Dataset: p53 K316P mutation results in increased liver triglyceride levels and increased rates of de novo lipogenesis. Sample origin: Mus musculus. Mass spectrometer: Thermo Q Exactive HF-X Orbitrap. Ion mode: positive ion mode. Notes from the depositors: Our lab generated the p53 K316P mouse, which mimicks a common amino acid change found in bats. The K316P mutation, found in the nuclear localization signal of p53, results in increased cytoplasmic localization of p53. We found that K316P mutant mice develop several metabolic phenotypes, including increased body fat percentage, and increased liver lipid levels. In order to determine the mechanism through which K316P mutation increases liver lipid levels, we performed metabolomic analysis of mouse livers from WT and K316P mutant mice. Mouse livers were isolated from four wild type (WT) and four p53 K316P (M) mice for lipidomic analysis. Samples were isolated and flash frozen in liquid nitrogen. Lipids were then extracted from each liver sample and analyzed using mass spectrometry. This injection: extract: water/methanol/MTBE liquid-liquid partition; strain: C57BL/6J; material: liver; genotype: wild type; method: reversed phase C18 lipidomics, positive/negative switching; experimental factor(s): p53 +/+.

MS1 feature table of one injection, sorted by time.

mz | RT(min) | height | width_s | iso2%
480.278 | 1.12 | 2.3e7 | 8 | 3
307.044 | 1.12 | 9.8e6 | 4 | -
496.273 | 1.12 | 3.5e6 | 5 | -
268.104 | 1.12 | 3.2e6 | 5 | -
203.053 | 1.12 | 2.5e6 | 4 | -
478.262 | 1.12 | 1.8e6 | 5 | -
1031.591 | 1.12 | 1.7e6 | 4 | -
292.202 | 1.12 | 1.4e6 | 5 | -
355.263 | 1.12 | 1.2e6 | 7 | -
365.106 | 1.12 | 1.1e6 | 4 | -
540.335 | 1.12 | 1.1e6 | 5 | -
460.252 | 1.12 | 1.1e6 | 7 | -
365.277 | 1.12 | 9.8e5 | 5 | -
514.284 | 1.12 | 7.2e5 | 5 | -
450.267 | 1.12 | 7.0e5 | 7 | -
531.310 | 1.12 | 6.1e5 | 5 | -
538.281 | 1.15 | 7.3e6 | 7 | -
498.289 | 1.15 | 5.4e6 | 7 | -
533.326 | 1.15 | 4.6e6 | 7 | 6
560.263 | 1.15 | 3.2e6 | 5 | -
516.299 | 1.15 | 2.2e6 | 7 | -
520.270 | 1.15 | 2.0e6 | 7 | -
456.113 | 1.15 | 1.3e6 | 5 | -
204.123 | 1.15 | 1.3e6 | 7 | -
338.256 | 1.15 | 9.3e5 | 7 | -
319.242 | 1.15 | 9.3e5 | 7 | -
536.266 | 1.15 | 8.2e5 | 5 | -
502.260 | 1.15 | 8.0e5 | 8 | -
219.026 | 1.15 | 7.5e5 | 4 | -
522.286 | 1.15 | 7.5e5 | 11 | -
641.315 | 1.15 | 7.3e5 | 5 | -
458.363 | 1.15 | 6.2e5 | 20 | -
554.255 | 1.17 | 7.6e6 | 6 | 11
464.283 | 1.17 | 6.3e6 | 11 | 4
576.237 | 1.17 | 4.5e6 | 7 | 9
592.211 | 1.17 | 2.4e6 | 7 | -
250.093 | 1.17 | 2.2e6 | 9 | -
209.126 | 1.17 | 2.1e6 | 6 | -
325.227 | 1.17 | 1.8e6 | 5 | -
430.368 | 1.17 | 1.4e6 | 12 | -
282.110 | 1.17 | 1.3e6 | 7 | -
225.100 | 1.17 | 1.1e6 | 7 | -
210.110 | 1.17 | 9.0e5 | 12 | -
351.224 | 1.17 | 8.9e5 | 7 | -
432.384 | 1.17 | 8.0e5 | 11 | -
248.126 | 1.17 | 7.4e5 | 8 | -
536.244 | 1.17 | 7.2e5 | 6 | -
552.239 | 1.17 | 6.7e5 | 6 | -
232.154 | 1.17 | 6.6e5 | 7 | -
337.210 | 1.17 | 6.4e5 | 10 | -
353.184 | 1.17 | 6.2e5 | 9 | -
367.198 | 1.20 | 7.3e5 | 5 | -
264.100 | 1.20 | 5.7e5 | 7 | -
260.186 | 1.20 | 5.1e5 | 13 | -
209.201 | 1.22 | 6.4e5 | 7 | -
538.261 | 1.22 | 6.4e5 | 8 | -
337.105 | 1.22 | 5.9e5 | 9 | -
537.331 | 1.24 | 4.4e6 | 10 | -
521.357 | 1.24 | 2.0e6 | 18 | -
446.399 | 1.24 | 1.8e6 | 12 | -
535.315 | 1.24 | 1.7e6 | 10 | -
523.315 | 1.24 | 1.6e6 | 12 | -
444.384 | 1.24 | 1.5e6 | 12 | -
368.240 | 1.24 | 1.5e6 | 18 | -
507.341 | 1.24 | 9.9e5 | 16 | -
519.341 | 1.24 | 9.3e5 | 17 | -
567.341 | 1.24 | 9.3e5 | 12 | -
564.343 | 1.24 | 8.5e5 | 10 | -
536.349 | 1.24 | 8.1e5 | 10 | -
553.326 | 1.24 | 8.0e5 | 8 | -
578.357 | 1.24 | 7.6e5 | 8 | -
398.194 | 1.24 | 7.0e5 | 12 | -
579.340 | 1.24 | 7.0e5 | 11 | -
381.251 | 1.24 | 6.6e5 | 17 | -
548.370 | 1.24 | 6.5e5 | 16 | -
439.209 | 1.24 | 6.4e5 | 8 | -
521.299 | 1.24 | 6.0e5 | 13 | -
288.217 | 1.24 | 6.0e5 | 10 | -
379.199 | 1.24 | 5.9e5 | 10 | -
347.221 | 1.24 | 5.8e5 | 10 | -
381.215 | 1.24 | 5.8e5 | 13 | -
366.204 | 1.26 | 8.8e6 | 13 | 8
364.188 | 1.26 | 2.7e6 | 13 | -
380.183 | 1.26 | 2.1e6 | 12 | -
307.238 | 1.26 | 2.0e6 | 13 | -
364.209 | 1.26 | 1.4e6 | 16 | -
549.331 | 1.26 | 1.3e6 | 13 | -
581.357 | 1.26 | 9.7e5 | 10 | -
491.289 | 1.26 | 8.6e5 | 10 | -
555.342 | 1.26 | 8.3e5 | 7 | -
547.315 | 1.26 | 8.0e5 | 7 | -
561.331 | 1.26 | 7.8e5 | 9 | -
569.357 | 1.26 | 7.6e5 | 9 | -
624.531 | 1.26 | 6.8e5 | 19 | -
396.178 | 1.26 | 6.7e5 | 12 | -
575.345 | 1.26 | 6.1e5 | 7 | -
593.356 | 1.26 | 6.1e5 | 13 | -
479.288 | 1.26 | 5.9e5 | 12 | -
548.346 | 1.26 | 5.5e5 | 9 | -
495.342 | 1.26 | 5.3e5 | 22 | -
342.204 | 1.26 | 5.1e5 | 9 | -
368.220 | 1.28 | 8.3e6 | 13 | 6
382.199 | 1.28 | 3.2e6 | 12 | -
395.231 | 1.28 | 3.1e6 | 11 | -
539.346 | 1.28 | 2.9e6 | 10 | -
505.304 | 1.28 | 1.9e6 | 11 | -
551.346 | 1.28 | 1.8e6 | 13 | -
384.215 | 1.28 | 1.8e6 | 14 | -
493.304 | 1.28 | 1.5e6 | 13 | -
495.319 | 1.28 | 1.3e6 | 12 | -
553.362 | 1.28 | 1.2e6 | 10 | -
525.330 | 1.28 | 1.2e6 | 13 | -
563.346 | 1.28 | 1.2e6 | 13 | -
577.361 | 1.28 | 7.2e5 | 13 | -
386.230 | 1.28 | 6.4e5 | 11 | -
393.215 | 1.28 | 6.0e5 | 13 | -
304.189 | 1.28 | 5.5e5 | 18 | -
338.173 | 1.28 | 5.3e5 | 9 | -
595.372 | 1.28 | 5.2e5 | 10 | -
348.194 | 1.31 | 6.6e6 | 13 | 8
521.335 | 1.31 | 4.1e6 | 17 | -
519.320 | 1.31 | 3.1e6 | 13 | -
507.320 | 1.31 | 2.4e6 | 14 | -
346.178 | 1.31 | 1.5e6 | 10 | -
305.222 | 1.31 | 7.2e5 | 22 | -
362.173 | 1.31 | 6.4e5 | 10 | -
481.303 | 1.31 | 6.3e5 | 16 | -
324.193 | 1.33 | 1.8e6 | 12 | -
322.178 | 1.33 | 8.8e5 | 13 | -
535.351 | 1.33 | 8.7e5 | 12 | -
354.222 | 1.33 | 5.2e5 | 17 | -
565.362 | 1.35 | 1.3e6 | 14 | -
326.209 | 1.35 | 1.1e6 | 13 | -
326.231 | 1.35 | 1.0e6 | 16 | -
370.256 | 1.35 | 7.2e5 | 13 | -
567.378 | 1.35 | 6.1e5 | 9 | -
350.209 | 1.37 | 9.8e6 | 13 | 7
370.236 | 1.37 | 3.4e6 | 12 | -
379.257 | 1.37 | 2.9e6 | 14 | -
330.204 | 1.37 | 1.5e6 | 17 | -
264.193 | 1.37 | 9.1e5 | 14 | -
324.215 | 1.37 | 6.9e5 | 16 | -
465.330 | 1.37 | 5.8e5 | 26 | -
336.215 | 1.37 | 5.3e5 | 18 | -
453.167 | 1.39 | 2.4e7 | 14 | 6
352.246 | 1.39 | 1.2e7 | 17 | -
350.230 | 1.39 | 1.0e7 | 18 | 64
503.345 | 1.39 | 3.0e6 | 30 | 26
348.214 | 1.39 | 2.5e6 | 17 | -
366.224 | 1.39 | 2.4e6 | 18 | -
535.372 | 1.39 | 1.6e6 | 22 | -
306.204 | 1.39 | 1.6e6 | 15 | -
537.388 | 1.39 | 1.2e6 | 24 | -
489.331 | 1.39 | 1.1e6 | 26 | -
262.178 | 1.39 | 9.8e5 | 13 | -
509.357 | 1.39 | 9.7e5 | 18 | -
328.248 | 1.39 | 6.6e5 | 14 | -
469.364 | 1.39 | 6.6e5 | 23 | -
414.215 | 1.39 | 6.4e5 | 8 | -
552.349 | 1.39 | 5.4e5 | 15 | -
475.314 | 1.39 | 5.3e5 | 18 | -
266.211 | 1.39 | 5.3e5 | 18 | -
332.219 | 1.41 | 9.5e6 | 26 | -
354.261 | 1.41 | 9.0e6 | 13 | 9
376.259 | 1.41 | 5.0e6 | 14 | 9
308.220 | 1.41 | 4.7e6 | 15 | -
491.346 | 1.41 | 2.5e6 | 26 | -
523.372 | 1.41 | 2.4e6 | 21 | -
291.195 | 1.41 | 1.8e6 | 17 | -
477.330 | 1.41 | 1.2e6 | 22 | -
481.364 | 1.41 | 1.1e6 | 27 | -
469.163 | 1.41 | 9.8e5 | 11 | -
547.372 | 1.41 | 8.3e5 | 28 | -
276.204 | 1.41 | 8.0e5 | 28 | -
608.536 | 1.41 | 7.8e5 | 24 | -
240.196 | 1.41 | 7.5e5 | 12 | -
273.185 | 1.41 | 6.7e5 | 17 | -
320.220 | 1.41 | 6.5e5 | 23 | -
533.356 | 1.41 | 5.8e5 | 23 | -
263.212 | 1.41 | 5.3e5 | 9 | -
334.235 | 1.43 | 2.1e7 | 27 | -
310.237 | 1.43 | 6.7e6 | 22 | -
509.335 | 1.43 | 1.6e6 | 18 | -
479.346 | 1.43 | 1.5e6 | 26 | -
549.388 | 1.43 | 1.4e6 | 28 | -
463.365 | 1.43 | 9.9e5 | 11 | -
330.264 | 1.43 | 8.8e5 | 17 | -
493.361 | 1.45 | 3.4e6 | 24 | -
322.235 | 1.45 | 1.1e6 | 18 | -
514.316 | 1.45 | 8.4e5 | 15 | -
312.253 | 1.48 | 3.3e6 | 23 | -
477.381 | 1.48 | 2.0e6 | 14 | -
523.351 | 1.50 | 1.9e6 | 32 | -
319.274 | 1.50 | 1.8e6 | 9 | -
274.216 | 1.50 | 7.3e5 | 14 | -
295.227 | 1.52 | 5.0e6 | 19 | -
291.243 | 1.52 | 3.2e6 | 12 | -
474.285 | 1.52 | 9.6e5 | 13 | -
324.251 | 1.52 | 8.6e5 | 18 | -
453.187 | 1.52 | 6.8e5 | 9 | -
